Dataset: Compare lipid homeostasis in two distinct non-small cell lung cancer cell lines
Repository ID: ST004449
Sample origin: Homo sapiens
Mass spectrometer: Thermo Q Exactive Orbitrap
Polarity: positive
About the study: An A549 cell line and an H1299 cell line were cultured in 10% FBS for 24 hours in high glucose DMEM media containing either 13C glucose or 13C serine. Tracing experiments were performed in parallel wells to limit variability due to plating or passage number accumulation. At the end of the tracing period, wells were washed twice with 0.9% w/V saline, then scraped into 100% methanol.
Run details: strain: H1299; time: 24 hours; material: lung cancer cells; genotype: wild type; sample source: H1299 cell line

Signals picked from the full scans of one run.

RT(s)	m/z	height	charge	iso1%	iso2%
879	792.694	1.3e6	1	50	60
879	1142.826	4.7e5	1	59	-
879	850.787	4.0e5	1	53	-
879	806.741	3.5e5	1	59	56
879	768.591	3.1e5	-	-	-
879	1162.893	2.8e5	1	77	98
880	837.697	2.0e6	1	56	97
880	926.818	1.7e6	-	-	-
880	790.688	1.7e6	-	-	-
880	835.690	1.4e6	1	77	-
880	841.711	1.3e6	1	44	41
880	766.656	9.6e5	1	52	-
880	800.721	5.2e5	-	-	-
880	796.707	4.2e5	1	70	95
880	1160.885	3.5e5	-	-	-
880	883.683	2.6e5	-	-	-
880	604.529	2.4e5	-	-	-
880	884.687	2.4e5	-	-	-
880	831.677	1.2e6	1	49	73
880	878.667	7.9e5	1	63	68
880	795.609	4.7e5	-	-	-
880	757.595	3.4e5	1	54	107
880	601.521	3.1e5	-	-	-
880	886.694	2.5e5	1	73	-
881	698.256	2.4e6	1	56	36
881	1162.822	2.4e5	1	87	-
882	804.591	1.9e6	1	51	-
882	798.602	1.3e6	1	44	-
882	787.683	9.1e5	1	55	95
882	732.591	3.0e5	-	-	-
882	874.654	1.5e6	1	52	60
882	834.763	1.3e6	1	50	55
882	810.732	1.0e6	1	63	88
882	831.658	9.6e5	-	-	-
882	791.693	9.1e5	-	-	-
882	756.591	6.3e5	-	-	-
882	630.619	6.0e5	1	49	51
882	634.632	3.7e5	-	-	-
882	844.797	2.5e5	1	47	-
883	798.692	2.3e6	1	48	82
883	824.729	2.3e6	-	-	-
883	832.663	2.1e6	1	71	31
883	802.706	2.0e6	1	49	70
883	828.649	1.6e6	1	52	68
883	838.684	1.4e6	-	-	-
883	808.726	9.2e5	1	58	-
883	806.719	7.8e5	1	67	-
883	814.746	7.8e5	1	49	63
883	648.629	6.2e5	1	51	40
883	838.776	4.3e5	-	-	-
883	840.783	4.0e5	1	76	83
883	882.681	2.9e5	-	-	-
883	652.643	2.8e5	-	-	-
883	689.583	2.4e5	1	54	-
883	792.672	2.0e6	1	56	22
883	842.697	1.4e6	1	47	59
883	840.691	1.2e6	1	57	-
883	822.756	1.0e6	1	68	-
883	850.725	7.2e5	1	65	98
883	854.738	4.5e5	1	68	68
883	785.617	2.4e5	-	-	-
884	846.711	5.6e5	1	63	102
885	846.638	9.0e5	1	55	-
885	783.669	7.7e5	-	-	-
885	600.520	7.5e5	-	-	-
885	916.680	3.5e5	1	70	72
885	823.664	3.4e5	-	-	-
885	920.694	3.2e5	-	-	-
885	919.690	3.2e5	-	-	-
885	824.763	2.9e5	-	-	-
885	896.637	2.6e5	-	-	-
885	576.572	2.6e5	-	-	-
885	888.700	2.4e5	-	-	-
886	927.822	1.2e6	-	-	-
886	627.567	4.9e5	1	42	45
886	624.557	3.6e5	-	-	-
886	921.697	3.1e5	1	75	69
886	797.702	2.7e5	-	-	-
886	813.633	7.2e5	-	-	-
886	802.573	6.8e5	-	-	-
887	592.529	3.0e5	-	-	-
887	594.583	2.5e5	-	-	-
887	822.661	2.5e5	-	-	-
887	809.618	2.2e6	1	52	90
887	809.651	8.2e5	1	50	-
887	828.589	8.1e5	1	58	23
888	791.682	6.3e5	1	35	36
888	795.695	2.8e5	-	-	-
889	824.617	2.1e6	1	52	23
889	608.625	1.6e6	-	-	-
889	885.728	2.7e5	1	49	-
889	801.717	2.5e5	-	-	-
889	648.617	2.4e5	-	-	-
889	846.599	2.8e5	-	-	-
889	762.639	2.6e5	-	-	-
890	626.636	1.8e6	-	-	-
890	839.684	8.6e5	-	-	-
890	611.625	9.9e5	1	52	-
890	613.631	7.2e5	1	44	-
890	608.614	6.2e5	-	-	-
890	821.735	6.0e5	-	-	-
890	579.598	4.5e5	-	-	-
890	614.573	3.3e5	-	-	-
890	608.553	2.5e5	-	-	-
891	586.541	1.8e6	1	42	12
891	599.585	1.4e6	1	57	-
891	597.578	1.0e6	-	-	-
891	607.612	9.4e5	-	-	-
891	605.605	8.8e5	1	63	-
891	609.620	8.7e5	-	-	-
891	598.581	7.0e5	-	-	-
891	596.574	6.3e5	-	-	-
891	595.571	6.3e5	-	-	-
891	874.692	5.1e5	-	-	-
891	606.546	3.6e5	-	-	-
891	604.540	3.4e5	1	58	-
891	839.771	3.1e5	-	-	-
891	616.580	3.0e5	-	-	-
891	564.547	2.1e6	1	59	-
891	790.634	1.7e6	1	46	-
891	601.591	1.4e6	1	46	-
891	603.599	1.1e6	1	57	-
891	589.551	1.0e6	1	42	20
891	561.537	8.1e5	-	-	-
891	610.622	7.2e5	-	-	-
891	580.601	6.1e5	1	41	-
891	559.530	4.3e5	-	-	-
891	558.527	4.2e5	-	-	-
891	615.638	4.1e5	-	-	-
891	795.650	3.3e5	-	-	-
891	594.567	2.7e5	-	-	-
891	593.564	2.4e5	-	-	-
892	566.554	1.9e6	1	58	-
892	554.514	1.5e6	1	37	21
892	568.561	1.5e6	1	58	-
892	576.588	1.5e6	1	54	-
892	562.541	1.4e6	-	-	-
892	572.574	1.4e6	-	-	-
892	570.567	1.1e6	-	-	-
892	578.594	1.1e6	-	-	-
892	573.578	1.1e6	-	-	-
892	575.584	1.0e6	-	-	-
892	563.544	9.9e5	-	-	-
892	571.571	9.6e5	-	-	-
892	594.506	3.0e5	-	-	-
892	582.607	2.6e5	-	-	-
892	602.534	2.6e5	-	-	-
892	574.581	1.5e6	-	-	-
892	560.534	8.3e5	-	-	-
892	591.496	6.8e5	1	42	-
892	793.643	4.7e5	-	-	-
892	851.637	2.6e5	1	74	-
893	869.674	1.9e6	1	73	73
893	873.688	7.7e5	-	-	-
893	879.708	6.7e5	1	77	89
893	878.704	5.3e5	-	-	-
893	877.700	4.7e5	-	-	-
893	875.694	4.4e5	-	-	-
893	796.584	3.5e5	-	-	-
893	774.602	2.2e6	1	51	37
894	883.721	4.4e5	1	65	-
894	725.397	1.0e6	1	40	-
894	898.787	3.9e5	1	69	-
895	796.667	1.4e6	1	58	16
895	876.697	4.9e5	-	-	-
895	888.646	3.6e5	-	-	-
895	802.660	3.0e5	-	-	-
896	956.741	1.5e6	-	-	-
896	632.635	7.5e5	1	47	-
896	1008.774	6.9e5	1	67	67
896	1002.845	5.1e5	1	62	77
896	962.761	3.4e5	1	56	-
896	980.772	2.5e6	1	55	23
896	990.805	1.3e6	1	53	74
896	994.818	7.4e5	1	60	97
896	998.832	6.8e5	1	73	94
896	1002.753	6.6e5	1	50	-
896	650.645	5.9e5	1	56	26
896	837.718	3.3e5	-	-	-
896	759.657	2.5e5	-	-	-
897	829.692	1.4e6	-	-	-
897	831.698	1.4e6	-	-	-
897	579.583	1.1e6	-	-	-
897	866.903	7.9e5	-	-	-
897	985.788	4.6e5	-	-	-
897	968.781	4.1e5	1	66	65
897	1012.786	3.2e5	1	61	71
897	984.786	2.8e5	-	-	-
897	833.705	1.2e6	1	57	59
897	855.686	9.6e5	-	-	-
897	824.675	9.5e5	-	-	-
897	957.744	8.7e5	1	46	-
897	758.652	2.7e5	-	-	-
898	803.627	5.4e5	-	-	-
898	548.504	4.2e5	1	41	-
898	821.666	2.4e6	1	52	51
898	828.689	1.4e6	-	-	-
898	863.893	1.3e6	1	78	-
898	830.695	1.2e6	-	-	-
898	827.685	1.2e6	-	-	-
898	857.873	9.1e5	1	82	101
898	580.586	4.6e5	-	-	-
898	640.590	3.7e5	-	-	-
898	901.710	3.3e5	-	-	-
898	863.713	2.7e5	1	68	109
899	637.640	2.3e6	1	61	-
899	820.663	2.2e6	-	-	-
899	639.647	1.9e6	1	52	-
899	800.618	1.6e6	1	51	63
899	636.637	1.6e6	-	-	-
899	634.631	1.4e6	-	-	-
899	895.690	1.4e6	1	81	81
899	861.886	1.3e6	-	-	-
899	826.682	1.2e6	-	-	-
899	641.654	1.1e6	1	45	-
899	832.702	1.1e6	-	-	-
899	851.673	1.0e6	1	75	104
899	825.679	9.3e5	-	-	-
899	840.816	6.7e5	-	-	-
899	804.631	6.1e5	1	71	47
899	808.777	5.6e5	-	-	-
899	643.661	5.5e5	1	34	-
899	838.631	5.4e5	1	64	46
899	608.574	5.1e5	-	-	-
899	642.546	5.1e5	1	40	-
899	856.690	4.9e5	-	-	-
899	636.576	4.8e5	-	-	-
899	857.693	4.3e5	1	49	36
899	644.603	3.6e5	-	-	-
899	678.640	3.3e5	1	52	-
899	638.584	3.3e5	-	-	-
899	641.594	3.0e5	-	-	-
899	914.662	2.6e5	-	-	-
899	635.634	2.2e6	-	-	-
899	851.853	2.0e6	1	71	88
899	633.627	1.9e6	-	-	-
899	848.843	1.5e6	-	-	-
899	606.617	8.3e5	1	43	-
899	843.826	7.8e5	-	-	-
899	800.654	7.4e5	1	60	-
899	622.529	5.7e5	-	-	-
899	869.913	5.0e5	1	41	-
899	610.580	4.9e5	1	50	69
899	606.567	4.9e5	1	63	-
899	642.596	3.5e5	1	66	-
900	620.584	1.9e6	-	-	-
900	619.580	1.6e6	-	-	-
900	600.597	1.6e6	-	-	-
900	602.603	1.6e6	1	60	-
900	825.766	1.3e6	1	39	-
900	601.600	1.3e6	-	-	-
900	634.569	1.0e6	1	47	-
900	629.552	9.1e5	-	-	-
900	598.540	7.0e5	1	39	34
900	596.583	2.2e6	1	52	-
900	620.522	1.8e6	1	43	-
900	847.839	1.7e6	-	-	-
900	617.512	1.6e6	1	42	19
900	598.590	1.6e6	-	-	-
900	585.547	1.5e6	-	-	-
900	632.562	1.4e6	1	44	-
900	604.610	1.3e6	1	51	-
900	599.594	1.1e6	-	-	-
900	798.683	1.1e6	1	41	15
900	845.833	1.1e6	-	-	-
900	855.866	1.1e6	1	70	-
900	631.559	8.8e5	-	-	-
900	804.703	8.7e5	1	50	46
900	595.530	5.4e5	1	42	-
900	630.545	5.1e5	1	34	-
900	1000.768	4.5e5	1	64	-
900	780.672	3.9e5	1	51	-
900	808.716	3.6e5	1	52	61
900	809.780	3.2e5	-	-	-
900	609.577	3.2e5	-	-	-
900	637.580	2.8e5	-	-	-
900	786.693	2.7e5	-	-	-
901	849.846	2.1e6	1	82	-
901	850.670	1.7e6	-	-	-
901	584.543	1.4e6	-	-	-
901	630.556	1.3e6	-	-	-
901	650.627	1.1e6	1	52	-
901	628.549	1.1e6	-	-	-
901	835.799	1.1e6	1	77	-
901	862.890	1.1e6	-	-	-
901	841.819	9.0e5	-	-	-
901	867.906	8.8e5	1	59	-
901	844.829	7.8e5	-	-	-
901	626.543	6.2e5	-	-	-
901	786.639	2.8e5	-	-	-
901	983.885	2.5e5	-	-	-
901	605.564	2.4e5	-	-	-
901	865.900	1.3e6	-	-	-
901	846.836	1.2e6	-	-	-
901	646.614	1.2e6	1	44	70
901	860.883	9.2e5	-	-	-
901	839.702	4.5e5	1	57	64
901	668.595	2.4e5	1	64	89
902	837.806	1.5e6	1	64	80
902	728.641	1.0e6	-	-	-
902	834.796	8.0e5	-	-	-
902	729.645	7.8e5	1	50	21
902	652.634	6.4e5	1	43	29
902	832.789	4.8e5	-	-	-
902	827.771	2.8e5	1	65	90
902	830.782	2.4e5	-	-	-
902	833.792	7.1e5	-	-	-
902	842.822	5.4e5	-	-	-
902	794.643	4.7e5	-	-	-
902	831.785	4.0e5	-	-	-
902	648.631	2.5e5	-	-	-
903	766.693	6.5e5	1	48	-
903	828.714	3.7e5	1	39	78
904	860.725	6.0e5	-	-	-
904	861.728	5.6e5	1	61	59
905	856.711	8.9e5	-	-	-
905	782.607	8.5e5	1	50	-
905	855.708	8.4e5	-	-	-
905	867.655	2.8e5	-	-	-
905	638.608	1.0e6	1	45	-
905	857.714	8.8e5	1	86	88
905	852.698	7.6e5	1	86	-
905	864.647	4.4e5	1	58	-
905	660.587	3.5e5	1	52	-
905	670.635	3.0e5	-	-	-
905	686.572	2.9e5	1	51	-
905	868.658	2.6e5	1	84	66
905	896.772	2.6e5	-	-	-
906	620.598	2.4e6	1	47	-
906	824.618	2.1e6	1	47	25
906	789.686	9.5e5	1	46	16
906	854.705	8.7e5	-	-	-
906	618.546	4.7e5	1	34	-
906	601.520	3.2e5	-	-	-
907	659.612	4.2e5	-	-	-
907	774.678	4.2e5	1	48	-
907	982.882	3.4e5	-	-	-
907	882.792	3.1e5	-	-	-
907	662.653	2.8e5	-	-	-
907	637.571	2.7e5	-	-	-
908	652.620	1.4e6	-	-	-
908	661.617	8.0e5	-	-	-
908	647.572	7.0e5	1	46	20
908	676.533	5.2e5	1	35	-
908	663.656	3.8e5	1	68	-
908	653.623	2.1e6	1	57	73
908	649.610	1.5e6	-	-	-
908	654.598	1.2e6	-	-	-
908	657.635	9.2e5	1	49	-
908	659.642	5.9e5	1	54	67
908	644.562	5.5e5	1	45	-
908	656.572	3.1e5	-	-	-
908	794.608	2.8e5	-	-	-
908	659.553	2.6e5	-	-	-
909	651.616	2.0e6	-	-	-
909	650.613	1.2e6	-	-	-
909	648.607	8.8e5	-	-	-
909	773.672	7.4e5	-	-	-
909	648.545	6.4e5	1	42	-
909	658.578	4.0e5	1	55	-
909	621.546	2.8e5	1	46	-
909	647.603	1.0e6	-	-	-
909	772.667	7.5e5	-	-	-
909	656.632	6.5e5	-	-	-
909	646.599	6.4e5	-	-	-
909	624.556	4.3e5	-	-	-
909	565.520	4.1e5	-	-	-
909	962.903	3.6e5	-	-	-
909	665.663	3.4e5	1	60	69
909	657.576	2.7e5	-	-	-
910	608.552	1.7e6	1	35	25
910	646.538	1.5e6	1	45	-
910	960.897	1.4e6	-	-	-
910	864.803	1.1e6	-	-	-
910	616.580	1.0e6	-	-	-
910	617.583	7.1e5	-	-	-
910	613.570	3.5e5	-	-	-
910	622.600	3.5e5	-	-	-
910	805.698	3.3e5	1	38	-
910	654.566	3.1e5	-	-	-
910	624.607	2.4e5	-	-	-
910	815.702	1.6e6	1	58	-
910	618.586	1.1e6	1	52	-
910	643.528	9.9e5	1	48	26
910	614.573	7.8e5	1	64	-
910	854.647	6.8e5	1	71	58
910	612.566	3.1e5	-	-	-
910	664.625	2.4e5	1	54	-
911	872.616	3.9e5	1	61	40
911	611.562	2.9e5	-	-	-
911	665.583	4.7e5	1	55	36
911	976.768	3.4e5	1	54	-
911	920.701	3.0e5	-	-	-
912	811.633	1.1e6	1	50	71
912	830.605	8.6e5	1	50	21
912	865.806	5.9e5	-	-	-
912	691.599	5.1e5	-	-	-
912	662.573	9.4e5	1	49	25
912	815.647	3.3e5	-	-	-
912	754.657	3.2e5	-	-	-
